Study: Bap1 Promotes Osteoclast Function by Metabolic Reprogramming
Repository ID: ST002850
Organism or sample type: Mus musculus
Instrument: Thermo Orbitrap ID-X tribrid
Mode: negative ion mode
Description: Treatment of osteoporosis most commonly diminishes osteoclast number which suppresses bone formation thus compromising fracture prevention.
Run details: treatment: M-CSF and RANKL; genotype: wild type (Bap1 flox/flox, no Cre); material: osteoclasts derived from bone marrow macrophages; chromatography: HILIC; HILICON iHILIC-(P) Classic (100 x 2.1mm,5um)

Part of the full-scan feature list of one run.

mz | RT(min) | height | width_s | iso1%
167.997 | 6.11 | 1.0e4 | 9 | -
73.029 | 6.11 | 8.2e3 | 18 | -
793.177 | 6.11 | 4.4e3 | 9 | -
630.325 | 6.11 | 4.2e3 | 7 | -
132.036 | 6.11 | 3.8e3 | 11 | -
99.009 | 6.11 | 2.5e3 | 14 | -
540.057 | 6.13 | 3.3e4 | 7 | 15
795.145 | 6.13 | 2.3e4 | 9 | 27
795.131 | 6.13 | 1.7e4 | 9 | 34
113.036 | 6.13 | 1.6e4 | 16 | -
115.004 | 6.13 | 1.6e4 | 7 | -
145.065 | 6.13 | 1.3e4 | 11 | -
154.012 | 6.13 | 1.2e4 | 12 | -
73.568 | 6.13 | 6.4e3 | 11 | -
145.066 | 6.13 | 6.1e3 | 9 | -
224.023 | 6.13 | 3.4e3 | 9 | -
145.067 | 6.13 | 2.9e3 | 7 | -
136.892 | 6.13 | 2.2e3 | 16 | -
663.100 | 6.16 | 4.2e4 | 9 | 29
540.052 | 6.16 | 2.3e4 | 18 | 21
808.176 | 6.16 | 1.5e4 | 9 | 27
73.568 | 6.16 | 1.4e4 | 7 | -
167.044 | 6.16 | 1.2e4 | 12 | -
808.162 | 6.16 | 1.2e4 | 11 | -
300.082 | 6.16 | 4.4e3 | 11 | -
625.346 | 6.16 | 4.3e3 | 11 | -
73.567 | 6.16 | 4.3e3 | 11 | -
160.061 | 6.16 | 3.9e3 | 14 | -
101.072 | 6.16 | 3.2e3 | 9 | -
196.073 | 6.16 | 3.2e3 | 7 | -
73.679 | 6.16 | 2.5e3 | 7 | -
132.040 | 6.16 | 2.4e3 | 7 | -
103.004 | 6.16 | 1.7e3 | 29 | -
132.020 | 6.16 | 1.7e3 | 21 | -
121.041 | 6.19 | 1.9e4 | 32 | 10
96.970 | 6.19 | 1.8e4 | 13 | -
99.020 | 6.19 | 1.6e4 | 9 | -
146.059 | 6.19 | 6.6e3 | 11 | -
280.050 | 6.19 | 5.7e3 | 11 | -
625.338 | 6.19 | 4.6e3 | 9 | -
146.028 | 6.19 | 3.7e3 | 14 | -
607.309 | 6.19 | 3.2e3 | 13 | -
248.024 | 6.19 | 2.9e3 | 7 | -
329.194 | 6.19 | 2.7e3 | 7 | -
154.027 | 6.22 | 4.1e4 | 7 | -
304.115 | 6.22 | 2.7e4 | 9 | 12
540.285 | 6.22 | 1.8e4 | 7 | -
365.135 | 6.22 | 1.2e4 | 11 | 16
474.148 | 6.22 | 1.0e4 | 11 | 25
389.187 | 6.22 | 9.5e3 | 11 | -
272.054 | 6.22 | 6.3e3 | 11 | -
287.173 | 6.22 | 4.5e3 | 7 | -
401.131 | 6.22 | 4.1e3 | 9 | -
291.084 | 6.22 | 2.8e3 | 9 | -
133.052 | 6.22 | 2.5e3 | 25 | -
229.044 | 6.22 | 2.4e3 | 9 | -
242.176 | 6.22 | 2.1e3 | 36 | -
313.113 | 6.22 | 1.9e3 | 7 | -
529.261 | 6.22 | 1.8e3 | 7 | -
412.231 | 6.22 | 1.7e3 | 9 | -
166.029 | 6.25 | 1.7e4 | 9 | 9
474.145 | 6.25 | 5.8e3 | 13 | -
329.030 | 6.25 | 3.8e3 | 7 | -
164.011 | 6.25 | 3.6e3 | 7 | -
270.813 | 6.25 | 3.4e3 | 44 | -
301.188 | 6.25 | 3.3e3 | 7 | -
269.138 | 6.25 | 3.0e3 | 7 | -
569.292 | 6.25 | 2.8e3 | 9 | -
124.052 | 6.25 | 2.4e3 | 37 | -
185.118 | 6.25 | 2.1e3 | 32 | -
215.067 | 6.25 | 2.0e3 | 9 | -
148.061 | 6.25 | 1.7e3 | 34 | -
123.902 | 6.28 | 3.5e4 | 13 | -
78.959 | 6.28 | 2.6e4 | 7 | -
110.985 | 6.28 | 2.5e4 | 13 | -
174.957 | 6.28 | 5.9e3 | 42 | -
123.056 | 6.28 | 4.0e3 | 60 | -
402.235 | 6.28 | 3.0e3 | 11 | -
304.044 | 6.28 | 2.6e3 | 7 | -
232.925 | 6.28 | 1.9e3 | 27 | -
154.027 | 6.31 | 3.1e4 | 9 | -
163.025 | 6.31 | 2.5e4 | 5 | -
217.083 | 6.31 | 1.4e4 | 11 | -
154.947 | 6.31 | 7.6e3 | 22 | -
343.199 | 6.31 | 6.5e3 | 11 | -
308.099 | 6.31 | 5.3e3 | 11 | -
371.205 | 6.31 | 4.9e3 | 11 | -
152.002 | 6.31 | 4.7e3 | 13 | -
272.089 | 6.31 | 4.3e3 | 14 | -
267.074 | 6.31 | 4.1e3 | 9 | -
96.960 | 6.31 | 3.3e3 | 25 | -
403.195 | 6.31 | 2.5e3 | 9 | -
111.009 | 6.31 | 1.8e3 | 29 | -
201.113 | 6.31 | 1.7e3 | 43 | -
157.052 | 6.31 | 1.7e3 | 18 | -
259.119 | 6.31 | 1.6e3 | 9 | -
306.050 | 6.34 | 4.2e4 | 11 | 8
78.959 | 6.34 | 3.1e4 | 5 | -
182.059 | 6.34 | 3.0e4 | 13 | 5
75.009 | 6.34 | 1.9e4 | 9 | -
358.209 | 6.34 | 1.2e4 | 11 | 10
506.094 | 6.34 | 1.0e4 | 9 | -
242.080 | 6.34 | 9.9e3 | 13 | -
233.078 | 6.34 | 8.6e3 | 11 | -
168.043 | 6.34 | 7.6e3 | 13 | -
495.043 | 6.34 | 7.2e3 | 7 | -
384.225 | 6.34 | 6.6e3 | 11 | -
119.025 | 6.34 | 6.0e3 | 32 | -
225.065 | 6.34 | 5.5e3 | 13 | -
122.985 | 6.34 | 4.9e3 | 9 | -
155.046 | 6.34 | 4.2e3 | 27 | -
448.043 | 6.34 | 4.0e3 | 9 | -
170.997 | 6.34 | 4.0e3 | 25 | -
207.015 | 6.34 | 3.9e3 | 11 | -
122.025 | 6.34 | 3.9e3 | 27 | -
228.064 | 6.34 | 3.8e3 | 13 | -
166.014 | 6.34 | 3.5e3 | 9 | -
456.066 | 6.34 | 3.3e3 | 7 | -
173.082 | 6.34 | 3.3e3 | 18 | -
95.962 | 6.34 | 3.0e3 | 14 | -
193.035 | 6.34 | 2.7e3 | 14 | -
435.021 | 6.34 | 2.7e3 | 5 | -
414.236 | 6.34 | 2.7e3 | 20 | -
280.036 | 6.34 | 2.3e3 | 7 | -
190.036 | 6.34 | 2.0e3 | 14 | -
174.986 | 6.34 | 1.8e3 | 20 | -
363.097 | 6.34 | 1.6e3 | 7 | -
130.087 | 6.37 | 3.7e4 | 20 | -
647.066 | 6.37 | 2.6e4 | 7 | -
321.130 | 6.37 | 1.6e4 | 11 | -
343.091 | 6.37 | 1.5e4 | 7 | -
111.020 | 6.37 | 1.4e4 | 20 | -
345.010 | 6.37 | 1.2e4 | 9 | -
324.026 | 6.37 | 1.1e4 | 7 | -
96.977 | 6.37 | 1.1e4 | 27 | -
401.006 | 6.37 | 7.7e3 | 7 | -
211.001 | 6.37 | 7.1e3 | 13 | -
264.109 | 6.37 | 7.0e3 | 7 | -
229.083 | 6.37 | 6.9e3 | 14 | -
194.906 | 6.37 | 6.4e3 | 18 | -
251.004 | 6.37 | 5.3e3 | 11 | -
280.023 | 6.37 | 4.4e3 | 7 | -
269.089 | 6.37 | 3.9e3 | 11 | -
161.011 | 6.37 | 3.3e3 | 5 | -
80.758 | 6.37 | 3.1e3 | 9 | -
149.047 | 6.37 | 2.9e3 | 32 | -
80.757 | 6.37 | 2.9e3 | 9 | -
101.061 | 6.37 | 2.8e3 | 18 | -
216.981 | 6.37 | 2.8e3 | 13 | -
198.954 | 6.37 | 2.4e3 | 23 | -
228.205 | 6.37 | 2.4e3 | 13 | -
154.087 | 6.37 | 2.3e3 | 51 | -
100.004 | 6.37 | 2.2e3 | 34 | -
132.012 | 6.37 | 2.2e3 | 13 | -
235.954 | 6.37 | 2.2e3 | 14 | -
156.030 | 6.37 | 2.2e3 | 16 | -
466.202 | 6.37 | 2.1e3 | 7 | -
457.253 | 6.37 | 2.0e3 | 18 | -
135.971 | 6.37 | 1.6e3 | 29 | -
371.648 | 6.40 | 4.9e3 | 7 | -
251.079 | 6.40 | 4.6e3 | 7 | -
256.130 | 6.40 | 4.0e3 | 9 | -
160.949 | 6.40 | 2.7e3 | 23 | -
302.147 | 6.40 | 2.7e3 | 7 | -
142.041 | 6.40 | 2.7e3 | 29 | -
388.220 | 6.40 | 2.4e3 | 9 | -
167.058 | 6.40 | 2.4e3 | 34 | -
345.189 | 6.40 | 2.0e3 | 14 | -
148.052 | 6.40 | 2.0e3 | 20 | -
248.973 | 6.40 | 1.9e3 | 23 | -
270.102 | 6.40 | 1.9e3 | 20 | -
199.098 | 6.40 | 1.8e3 | 20 | -
103.999 | 6.40 | 1.8e3 | 32 | -
152.012 | 6.40 | 1.6e3 | 7 | -
158.036 | 6.40 | 1.6e3 | 23 | -
253.050 | 6.43 | 2.4e4 | 11 | 8
116.072 | 6.43 | 2.0e4 | 11 | -
203.067 | 6.43 | 1.9e4 | 7 | -
129.019 | 6.43 | 1.3e4 | 13 | -
100.986 | 6.43 | 1.3e4 | 25 | -
145.014 | 6.43 | 8.6e3 | 11 | -
116.046 | 6.43 | 4.3e3 | 11 | -
212.835 | 6.43 | 3.0e3 | 27 | -
213.186 | 6.43 | 1.9e3 | 22 | -
138.020 | 6.43 | 1.8e3 | 29 | -
327.179 | 6.43 | 1.8e3 | 9 | -
94.993 | 6.43 | 1.6e3 | 14 | -
75.009 | 6.46 | 2.1e4 | 14 | -
538.087 | 6.46 | 1.6e4 | 7 | -
87.009 | 6.46 | 1.4e4 | 30 | -
214.042 | 6.46 | 7.8e3 | 9 | -
352.996 | 6.46 | 7.5e3 | 7 | -
185.057 | 6.46 | 6.5e3 | 11 | -
172.958 | 6.46 | 6.4e3 | 27 | -
94.983 | 6.46 | 4.6e3 | 16 | -
397.114 | 6.46 | 4.3e3 | 7 | -
133.014 | 6.46 | 4.2e3 | 22 | -
354.994 | 6.46 | 2.9e3 | 11 | -
159.077 | 6.46 | 2.5e3 | 7 | -
172.098 | 6.46 | 2.0e3 | 22 | -
134.061 | 6.46 | 1.8e3 | 168 | -
168.991 | 6.46 | 1.7e3 | 7 | -
199.134 | 6.46 | 1.7e3 | 22 | -
224.983 | 6.46 | 1.7e3 | 18 | -
107.934 | 6.46 | 1.7e3 | 23 | -
325.184 | 6.46 | 1.7e3 | 16 | -
83.025 | 6.49 | 3.2e4 | 48 | -
93.009 | 6.49 | 2.9e4 | 34 | -
98.025 | 6.49 | 2.7e4 | 27 | -
201.099 | 6.49 | 2.5e4 | 7 | -
236.030 | 6.49 | 2.0e4 | 7 | -
300.049 | 6.49 | 1.9e4 | 14 | 8
481.279 | 6.49 | 1.7e4 | 11 | 19
429.105 | 6.49 | 1.6e4 | 7 | -
239.034 | 6.49 | 1.5e4 | 9 | -
94.982 | 6.49 | 1.3e4 | 7 | -
140.012 | 6.49 | 1.1e4 | 5 | -
126.905 | 6.49 | 1.1e4 | 21 | -
538.082 | 6.49 | 8.2e3 | 9 | -
274.141 | 6.49 | 7.9e3 | 9 | -
144.975 | 6.49 | 7.6e3 | 25 | -
426.247 | 6.49 | 6.6e3 | 9 | -
141.021 | 6.49 | 4.0e3 | 36 | -
141.067 | 6.49 | 3.8e3 | 13 | -
159.030 | 6.49 | 3.5e3 | 13 | -
356.993 | 6.49 | 2.7e3 | 7 | -
318.022 | 6.49 | 2.5e3 | 9 | -
140.986 | 6.49 | 2.5e3 | 30 | -
143.108 | 6.49 | 2.5e3 | 36 | -
94.983 | 6.49 | 2.3e3 | 14 | -
603.312 | 6.49 | 2.3e3 | 9 | -
132.057 | 6.49 | 2.2e3 | 36 | -
144.045 | 6.49 | 1.9e3 | 32 | -
299.172 | 6.49 | 1.8e3 | 7 | -
153.030 | 6.49 | 1.8e3 | 27 | -
122.044 | 6.49 | 1.8e3 | 7 | -
155.082 | 6.49 | 1.7e3 | 13 | -
173.093 | 6.52 | 1.3e4 | 7 | -
229.012 | 6.52 | 1.3e4 | 9 | -
171.041 | 6.52 | 1.2e4 | 9 | -
189.052 | 6.52 | 1.1e4 | 7 | -
152.996 | 6.52 | 1.0e4 | 9 | -
400.220 | 6.52 | 7.8e3 | 11 | -
215.046 | 6.52 | 6.0e3 | 9 | -
370.209 | 6.52 | 5.5e3 | 13 | -
68.014 | 6.52 | 4.1e3 | 25 | -
317.183 | 6.52 | 3.3e3 | 18 | -
274.105 | 6.52 | 3.1e3 | 7 | -
116.959 | 6.52 | 2.7e3 | 23 | -
357.190 | 6.52 | 2.6e3 | 7 | -
365.183 | 6.52 | 2.5e3 | 9 | -
258.039 | 6.55 | 1.9e4 | 9 | -
481.276 | 6.55 | 1.1e4 | 11 | 28
421.005 | 6.55 | 1.1e4 | 5 | -
316.028 | 6.55 | 5.6e3 | 7 | -
160.025 | 6.55 | 4.6e3 | 25 | -
555.275 | 6.55 | 3.1e3 | 7 | -
152.535 | 6.55 | 2.3e3 | 18 | -
312.026 | 6.58 | 3.5e4 | 7 | -
307.115 | 6.58 | 1.8e4 | 9 | -
98.025 | 6.58 | 1.7e4 | 11 | -
157.510 | 6.58 | 1.5e4 | 11 | -
122.907 | 6.58 | 9.8e3 | 9 | -
507.978 | 6.58 | 9.1e3 | 7 | -
315.178 | 6.58 | 8.5e3 | 7 | -
280.036 | 6.58 | 5.8e3 | 7 | -
179.013 | 6.58 | 5.4e3 | 7 | -
180.952 | 6.58 | 4.9e3 | 12 | -
140.917 | 6.58 | 4.8e3 | 9 | -
96.962 | 6.58 | 3.0e3 | 12 | -
182.997 | 6.58 | 2.7e3 | 9 | -
329.184 | 6.58 | 2.6e3 | 7 | -
375.189 | 6.58 | 1.7e3 | 11 | -
194.943 | 6.61 | 2.6e4 | 11 | -
334.879 | 6.61 | 8.0e3 | 20 | -
439.085 | 6.61 | 5.3e3 | 14 | -
96.960 | 6.61 | 3.4e3 | 9 | -
308.058 | 6.61 | 3.0e3 | 16 | -
221.985 | 6.61 | 2.8e3 | 14 | -
444.033 | 6.61 | 1.9e3 | 20 | -
174.947 | 6.64 | 1.8e4 | 14 | -
216.929 | 6.64 | 1.5e4 | 18 | -
132.946 | 6.64 | 1.2e4 | 16 | -
412.881 | 6.64 | 1.1e4 | 12 | -
512.820 | 6.64 | 8.4e3 | 14 | -
225.099 | 6.64 | 3.9e3 | 9 | -
496.867 | 6.64 | 2.6e3 | 14 | -
378.013 | 6.64 | 2.3e3 | 9 | -
488.880 | 6.67 | 3.1e4 | 9 | -
488.875 | 6.67 | 2.6e4 | 9 | -
194.952 | 6.67 | 1.9e4 | 11 | -
586.857 | 6.67 | 1.8e4 | 9 | -
80.963 | 6.67 | 1.6e4 | 11 | -
412.884 | 6.67 | 1.4e4 | 9 | -
194.953 | 6.67 | 1.3e4 | 11 | -
173.496 | 6.67 | 1.1e4 | 23 | -
314.906 | 6.67 | 1.1e4 | 14 | -
610.803 | 6.67 | 1.0e4 | 14 | -
586.849 | 6.67 | 9.4e3 | 9 | -
198.918 | 6.67 | 7.5e3 | 14 | -
510.863 | 6.67 | 7.2e3 | 12 | -
236.903 | 6.67 | 6.8e3 | 22 | -
414.848 | 6.67 | 6.6e3 | 14 | -
140.977 | 6.67 | 6.5e3 | 14 | -
178.940 | 6.67 | 6.4e3 | 12 | -
323.030 | 6.67 | 6.0e3 | 7 | -
96.963 | 6.67 | 5.7e3 | 11 | -
392.906 | 6.67 | 5.6e3 | 9 | -
176.941 | 6.67 | 5.6e3 | 9 | -
608.839 | 6.67 | 5.6e3 | 9 | -
96.964 | 6.67 | 5.2e3 | 11 | -
684.836 | 6.67 | 5.1e3 | 9 | -
194.938 | 6.67 | 4.8e3 | 11 | -
73.232 | 6.67 | 3.6e3 | 12 | -
176.942 | 6.67 | 3.5e3 | 9 | -
134.943 | 6.67 | 3.4e3 | 14 | -
96.940 | 6.67 | 3.0e3 | 9 | -
73.231 | 6.67 | 2.8e3 | 11 | -
96.999 | 6.67 | 2.8e3 | 12 | -
96.992 | 6.67 | 2.5e3 | 12 | -
96.948 | 6.67 | 2.4e3 | 11 | -
96.684 | 6.67 | 2.0e3 | 14 | -
537.763 | 6.67 | 1.6e3 | 9 | -
512.826 | 6.70 | 1.2e4 | 12 | -
292.933 | 6.70 | 1.1e4 | 9 | -
610.794 | 6.70 | 9.5e3 | 14 | -
510.856 | 6.70 | 6.2e3 | 12 | -
165.019 | 6.70 | 5.6e3 | 16 | -
194.956 | 6.70 | 5.5e3 | 7 | -
392.903 | 6.70 | 3.6e3 | 11 | -
382.549 | 6.70 | 3.4e3 | 9 | -
644.911 | 6.70 | 3.3e3 | 12 | -
160.930 | 6.70 | 2.2e3 | 12 | -
496.860 | 6.70 | 2.0e3 | 7 | -
292.940 | 6.70 | 2.0e3 | 11 | -
197.895 | 6.70 | 2.0e3 | 18 | -
97.256 | 6.70 | 2.0e3 | 14 | -
398.886 | 6.70 | 1.9e3 | 11 | -
142.975 | 6.70 | 1.7e3 | 12 | -
287.173 | 6.73 | 4.5e3 | 12 | -
78.961 | 6.73 | 3.4e3 | 7 | -
608.830 | 6.73 | 2.6e3 | 11 | -
326.989 | 6.73 | 2.4e3 | 5 | -
196.895 | 6.76 | 2.4e4 | 18 | -
334.881 | 6.76 | 6.6e3 | 12 | -
503.244 | 6.76 | 6.3e3 | 9 | -
273.038 | 6.76 | 3.3e3 | 9 | -
420.021 | 6.76 | 2.3e3 | 7 | -
67.342 | 6.76 | 2.1e3 | 11 | -
308.058 | 6.76 | 1.9e3 | 26 | -
302.534 | 6.79 | 1.9e4 | 11 | 19
163.025 | 6.79 | 1.6e4 | 13 | -
118.951 | 6.79 | 8.8e3 | 22 | -
67.342 | 6.79 | 5.1e3 | 7 | -
704.056 | 6.79 | 3.8e3 | 9 | -
67.343 | 6.79 | 3.5e3 | 9 | -
445.016 | 6.79 | 2.7e3 | 5 | -
233.078 | 6.79 | 1.9e3 | 11 | -
210.029 | 6.82 | 1.1e4 | 9 | -
347.041 | 6.82 | 8.2e3 | 15 | -
481.061 | 6.82 | 5.0e3 | 9 | -
136.962 | 6.82 | 3.4e3 | 44 | -
490.224 | 6.82 | 1.6e3 | 7 | -
230.991 | 6.85 | 6.7e3 | 13 | -
347.039 | 6.85 | 6.4e3 | 13 | -
481.055 | 6.85 | 5.0e3 | 7 | -
335.965 | 6.85 | 4.9e3 | 15 | -
494.100 | 6.85 | 2.9e3 | 13 | -
201.052 | 6.85 | 2.6e3 | 9 | -
341.193 | 6.85 | 2.4e3 | 15 | -
72.993 | 6.85 | 1.9e3 | 11 | -
275.022 | 6.85 | 1.8e3 | 7 | -
614.138 | 6.88 | 1.4e4 | 13 | 48
161.045 | 6.88 | 8.4e3 | 13 | -
516.456 | 6.88 | 6.9e3 | 9 | 77
346.056 | 6.88 | 6.8e3 | 11 | -
516.200 | 6.88 | 5.7e3 | 13 | 88
219.978 | 6.88 | 3.9e3 | 11 | -
222.062 | 6.88 | 3.7e3 | 7 | -
260.089 | 6.88 | 3.6e3 | 11 | -
246.547 | 6.88 | 3.2e3 | 9 | -
141.009 | 6.88 | 2.0e3 | 9 | -
333.059 | 6.91 | 2.1e4 | 9 | 9
711.121 | 6.91 | 1.0e4 | 9 | -
281.031 | 6.91 | 9.5e3 | 7 | -
516.205 | 6.91 | 8.4e3 | 13 | 59
516.451 | 6.91 | 8.4e3 | 7 | 64
68.127 | 6.91 | 8.0e3 | 9 | -
711.111 | 6.91 | 7.3e3 | 11 | -
313.188 | 6.91 | 5.9e3 | 15 | -
239.077 | 6.91 | 5.9e3 | 11 | -
412.961 | 6.91 | 5.7e3 | 6 | -
688.610 | 6.91 | 4.2e3 | 7 | 129
68.128 | 6.91 | 3.7e3 | 9 | -
133.019 | 6.91 | 3.6e3 | 9 | -
277.033 | 6.91 | 3.4e3 | 11 | -
259.971 | 6.91 | 3.4e3 | 15 | -
412.761 | 6.91 | 3.0e3 | 7 | -
494.105 | 6.91 | 2.6e3 | 13 | -
68.127 | 6.91 | 2.5e3 | 9 | -
